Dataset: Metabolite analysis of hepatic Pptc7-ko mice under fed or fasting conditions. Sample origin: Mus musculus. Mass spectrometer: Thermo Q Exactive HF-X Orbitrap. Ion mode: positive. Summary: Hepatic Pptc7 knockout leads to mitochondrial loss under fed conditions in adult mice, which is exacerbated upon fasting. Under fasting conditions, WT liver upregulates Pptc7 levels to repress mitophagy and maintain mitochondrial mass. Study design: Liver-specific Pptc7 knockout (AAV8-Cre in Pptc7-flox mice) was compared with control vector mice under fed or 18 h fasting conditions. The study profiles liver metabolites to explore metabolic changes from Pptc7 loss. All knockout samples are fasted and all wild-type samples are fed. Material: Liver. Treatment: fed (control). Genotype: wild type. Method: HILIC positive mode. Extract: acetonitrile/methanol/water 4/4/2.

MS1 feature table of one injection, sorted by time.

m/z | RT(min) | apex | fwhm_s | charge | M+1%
818.604 | 7.04 | 9.0e5 | 10 | - | -
860.616 | 7.04 | 8.6e5 | 9 | - | -
818.567 | 7.04 | 8.4e5 | 16 | - | -
101.108 | 7.04 | 3.3e5 | 11 | - | -
790.573 | 7.05 | 9.6e5 | 10 | - | -
769.592 | 7.05 | 8.7e5 | 10 | - | -
820.621 | 7.05 | 8.0e5 | 9 | - | -
805.062 | 7.06 | 3.2e5 | 5 | - | -
599.503 | 7.07 | 8.6e5 | 5 | - | -
819.609 | 7.07 | 5.9e5 | 9 | - | -
88.113 | 7.08 | 1.0e6 | 8 | - | -
767.577 | 7.08 | 7.0e5 | 13 | - | -
826.534 | 7.08 | 5.5e5 | 12 | - | -
74.061 | 7.08 | 4.3e5 | 13 | - | -
837.615 | 7.09 | 2.5e6 | 10 | - | -
824.616 | 7.09 | 1.2e6 | 5 | - | -
822.594 | 7.09 | 1.0e6 | 8 | - | -
820.522 | 7.10 | 2.6e6 | 4 | 1 | 57
88.076 | 7.10 | 2.3e6 | 3 | - | -
794.566 | 7.10 | 1.7e6 | 10 | 1 | 59
792.587 | 7.10 | 1.5e6 | 11 | 1 | 47
772.548 | 7.10 | 8.2e5 | 11 | - | -
125.000 | 7.10 | 4.5e5 | 4 | - | -
770.601 | 7.10 | 3.9e5 | 8 | - | -
118.123 | 7.11 | 3.0e6 | 4 | - | -
793.557 | 7.11 | 1.7e6 | 5 | - | -
768.589 | 7.11 | 1.5e6 | 11 | - | -
802.536 | 7.11 | 1.4e6 | 12 | 1 | 65
801.619 | 7.11 | 9.3e5 | 6 | - | -
537.168 | 7.12 | 4.3e5 | 5 | - | -
824.553 | 7.13 | 7.4e5 | 9 | - | -
188.056 | 7.13 | 6.1e5 | 19 | - | -
742.538 | 7.13 | 4.0e5 | 7 | - | -
601.516 | 7.13 | 3.2e5 | 2 | - | -
347.269 | 7.13 | 3.0e5 | 4 | - | -
770.569 | 7.14 | 2.8e6 | 11 | - | -
800.617 | 7.14 | 1.3e6 | 11 | - | -
774.563 | 7.14 | 6.6e5 | 13 | 1 | 71
718.577 | 7.14 | 3.0e5 | 7 | - | -
728.523 | 7.15 | 6.2e5 | 7 | - | -
794.507 | 7.15 | 6.0e5 | 4 | - | -
102.092 | 7.16 | 2.5e6 | 13 | - | -
575.503 | 7.16 | 9.4e5 | 4 | - | -
759.929 | 7.16 | 8.5e5 | 10 | 1 | 31
729.525 | 7.16 | 5.3e5 | 6 | - | -
757.231 | 7.16 | 3.6e5 | 5 | - | -
771.064 | 7.16 | 2.8e5 | 4 | - | -
746.568 | 7.17 | 2.3e6 | 10 | 1 | 50
862.552 | 7.17 | 1.0e6 | 6 | 1 | 64
816.620 | 7.17 | 9.1e5 | 3 | 1 | 56
746.605 | 7.17 | 8.9e5 | 6 | 1 | 60
753.482 | 7.17 | 8.1e5 | 8 | - | -
763.708 | 7.17 | 7.8e5 | 10 | - | -
836.547 | 7.17 | 7.3e5 | 3 | - | -
766.534 | 7.17 | 6.7e5 | 5 | 1 | 53
744.588 | 7.17 | 6.3e5 | 6 | - | -
398.762 | 7.17 | 4.0e5 | 13 | - | -
781.052 | 7.18 | 2.0e6 | 4 | 1 | 40
706.537 | 7.18 | 1.4e6 | 4 | 1 | 34
356.156 | 7.18 | 1.0e6 | 4 | - | -
752.524 | 7.18 | 9.9e5 | 7 | 1 | 35
720.553 | 7.18 | 7.4e5 | 6 | - | -
158.117 | 7.19 | 1.4e6 | 7 | - | -
89.080 | 7.19 | 1.4e6 | 8 | - | -
770.061 | 7.19 | 5.3e5 | 5 | - | -
88.051 | 7.19 | 5.2e5 | 8 | - | -
90.055 | 7.19 | 4.4e5 | 7 | - | -
720.590 | 7.19 | 3.5e5 | 9 | - | -
101.108 | 7.19 | 2.7e5 | 6 | - | -
807.068 | 7.19 | 2.6e5 | 4 | - | -
120.081 | 7.20 | 3.1e6 | 12 | 1 | 9
307.044 | 7.20 | 2.3e6 | 5 | - | -
332.096 | 7.20 | 1.3e6 | 4 | - | -
130.123 | 7.20 | 1.1e6 | 8 | - | -
186.185 | 7.20 | 6.9e5 | 11 | - | -
559.151 | 7.20 | 3.3e5 | 3 | - | -
230.186 | 7.20 | 3.2e5 | 4 | - | -
865.528 | 7.21 | 2.5e6 | 6 | 1 | 52
158.154 | 7.21 | 1.2e6 | 15 | - | -
793.054 | 7.21 | 7.5e5 | 3 | 1 | 62
130.086 | 7.21 | 6.9e5 | 13 | - | -
881.500 | 7.21 | 5.4e5 | 7 | 1 | 46
101.071 | 7.21 | 3.9e5 | 13 | - | -
414.215 | 7.21 | 3.4e5 | 19 | - | -
111.519 | 7.21 | 3.3e5 | 13 | - | -
114.092 | 7.21 | 2.9e5 | 10 | - | -
166.134 | 7.21 | 2.6e5 | 9 | - | -
139.915 | 7.21 | 2.5e5 | 9 | - | -
150.112 | 7.22 | 2.8e6 | 12 | - | -
156.102 | 7.22 | 1.4e6 | 7 | - | -
288.253 | 7.22 | 8.2e5 | 11 | 1 | 21
913.529 | 7.22 | 8.1e5 | 8 | 1 | 54
889.527 | 7.22 | 7.7e5 | 7 | 1 | 49
212.095 | 7.22 | 6.5e5 | 13 | - | -
131.082 | 7.22 | 5.9e5 | 7 | - | -
94.046 | 7.22 | 5.7e5 | 12 | - | -
472.342 | 7.22 | 5.6e5 | 4 | - | -
262.191 | 7.22 | 5.5e5 | 7 | - | -
805.051 | 7.22 | 5.0e5 | 4 | - | -
476.373 | 7.22 | 3.9e5 | 5 | 1 | 39
891.540 | 7.22 | 3.6e5 | 7 | 1 | 44
163.123 | 7.22 | 3.4e5 | 6 | - | -
169.133 | 7.22 | 3.1e5 | 9 | - | -
231.251 | 7.22 | 3.1e5 | 6 | - | -
154.097 | 7.22 | 2.9e5 | 5 | - | -
482.324 | 7.22 | 2.8e5 | 9 | - | -
442.353 | 7.22 | 2.8e5 | 11 | - | -
454.389 | 7.23 | 2.7e6 | 9 | 1 | 27
132.102 | 7.23 | 8.5e5 | 6 | - | -
194.139 | 7.23 | 7.6e5 | 12 | - | -
172.115 | 7.23 | 4.9e5 | 7 | - | -
196.181 | 7.23 | 4.7e5 | 13 | - | -
893.557 | 7.23 | 3.5e5 | 6 | - | -
188.110 | 7.23 | 2.8e5 | 9 | - | -
346.331 | 7.23 | 2.6e5 | 10 | - | -
74.097 | 7.24 | 1.4e6 | 7 | - | -
115.087 | 7.24 | 6.9e5 | 11 | - | -
180.149 | 7.24 | 4.1e5 | 10 | - | -
286.310 | 7.24 | 2.7e5 | 8 | - | -
165.139 | 7.24 | 1.1e6 | 7 | 1 | 12
302.305 | 7.24 | 4.2e5 | 12 | - | -
197.165 | 7.24 | 3.9e5 | 7 | - | -
463.327 | 7.24 | 3.3e5 | 11 | - | -
452.373 | 7.25 | 2.2e6 | 9 | - | -
107.967 | 7.25 | 1.7e6 | 9 | - | -
156.113 | 7.25 | 1.5e6 | 10 | - | -
148.993 | 7.25 | 1.4e6 | 8 | - | -
119.126 | 7.25 | 5.7e5 | 13 | - | -
148.112 | 7.25 | 4.7e5 | 15 | - | -
333.334 | 7.25 | 3.4e5 | 13 | - | -
99.081 | 7.25 | 3.0e5 | 7 | - | -
192.944 | 7.25 | 2.9e5 | 7 | - | -
503.282 | 7.25 | 2.8e5 | 9 | - | -
97.076 | 7.25 | 2.8e5 | 9 | - | -
206.121 | 7.25 | 2.6e5 | 9 | - | -
116.107 | 7.26 | 2.9e6 | 16 | 1 | 9
104.107 | 7.26 | 2.9e6 | 7 | - | -
111.092 | 7.26 | 1.6e6 | 9 | - | -
177.139 | 7.26 | 7.9e5 | 9 | - | -
143.118 | 7.26 | 7.6e5 | 10 | - | -
102.034 | 7.26 | 7.1e5 | 12 | - | -
151.123 | 7.26 | 4.2e5 | 11 | - | -
446.326 | 7.27 | 1.8e6 | 13 | 1 | 29
376.259 | 7.27 | 1.3e6 | 16 | 1 | 25
450.359 | 7.27 | 1.1e6 | 10 | 1 | 32
137.107 | 7.27 | 6.3e5 | 11 | - | -
123.941 | 7.27 | 4.7e5 | 10 | - | -
134.118 | 7.27 | 3.0e5 | 6 | - | -
440.373 | 7.27 | 2.9e5 | 9 | - | -
534.304 | 7.27 | 2.6e5 | 6 | - | -
502.278 | 7.28 | 8.6e5 | 10 | - | -
453.377 | 7.28 | 6.7e5 | 9 | - | -
440.337 | 7.28 | 4.6e5 | 8 | - | -
681.484 | 7.28 | 4.2e5 | 10 | - | -
723.513 | 7.28 | 3.7e5 | 6 | - | -
290.269 | 7.28 | 3.1e5 | 9 | - | -
155.118 | 7.28 | 3.1e5 | 9 | - | -
702.413 | 7.28 | 2.9e5 | 10 | - | -
454.292 | 7.29 | 6.7e5 | 13 | - | -
194.165 | 7.29 | 3.7e5 | 11 | - | -
246.243 | 7.29 | 3.1e5 | 9 | - | -
275.277 | 7.29 | 2.7e5 | 10 | - | -
685.436 | 7.30 | 1.2e6 | 10 | 1 | 54
144.138 | 7.30 | 1.0e6 | 7 | - | -
225.029 | 7.30 | 8.6e5 | 8 | - | -
236.176 | 7.30 | 6.2e5 | 9 | - | -
253.239 | 7.30 | 5.6e5 | 10 | - | -
112.087 | 7.30 | 5.4e5 | 6 | - | -
415.211 | 7.30 | 5.2e5 | 15 | - | -
110.097 | 7.30 | 3.6e5 | 11 | - | -
244.000 | 7.30 | 2.7e5 | 8 | - | -
139.123 | 7.30 | 2.6e5 | 13 | - | -
721.507 | 7.31 | 2.9e6 | 7 | 1 | 53
216.121 | 7.31 | 8.1e5 | 9 | - | -
414.358 | 7.31 | 7.7e5 | 7 | 1 | 35
170.970 | 7.31 | 7.7e5 | 7 | - | -
412.342 | 7.31 | 6.0e5 | 7 | 1 | 28
184.003 | 7.31 | 5.4e5 | 8 | - | -
170.129 | 7.31 | 5.1e5 | 9 | - | -
473.265 | 7.31 | 4.5e5 | 8 | 1 | 37
178.032 | 7.31 | 4.2e5 | 6 | - | -
211.996 | 7.31 | 3.2e5 | 6 | - | -
437.193 | 7.31 | 3.1e5 | 10 | - | -
442.336 | 7.31 | 3.0e5 | 3 | - | -
189.970 | 7.31 | 2.9e5 | 8 | - | -
876.553 | 7.31 | 2.8e5 | 3 | - | -
878.569 | 7.31 | 2.7e5 | 3 | - | -
342.336 | 7.31 | 2.6e5 | 13 | - | -
202.974 | 7.31 | 2.6e5 | 9 | - | -
172.094 | 7.32 | 5.6e5 | 9 | - | -
441.332 | 7.32 | 5.3e5 | 14 | - | -
209.052 | 7.32 | 3.9e5 | 9 | - | -
267.009 | 7.32 | 3.8e5 | 7 | - | -
104.107 | 7.33 | 2.8e6 | 5 | - | -
423.329 | 7.33 | 7.1e5 | 6 | - | -
701.410 | 7.33 | 5.5e5 | 11 | - | -
168.025 | 7.33 | 3.3e5 | 8 | - | -
852.550 | 7.34 | 1.9e6 | 3 | 1 | 44
870.541 | 7.34 | 1.8e6 | 2 | 1 | 47
790.574 | 7.34 | 1.7e6 | 2 | 1 | 50
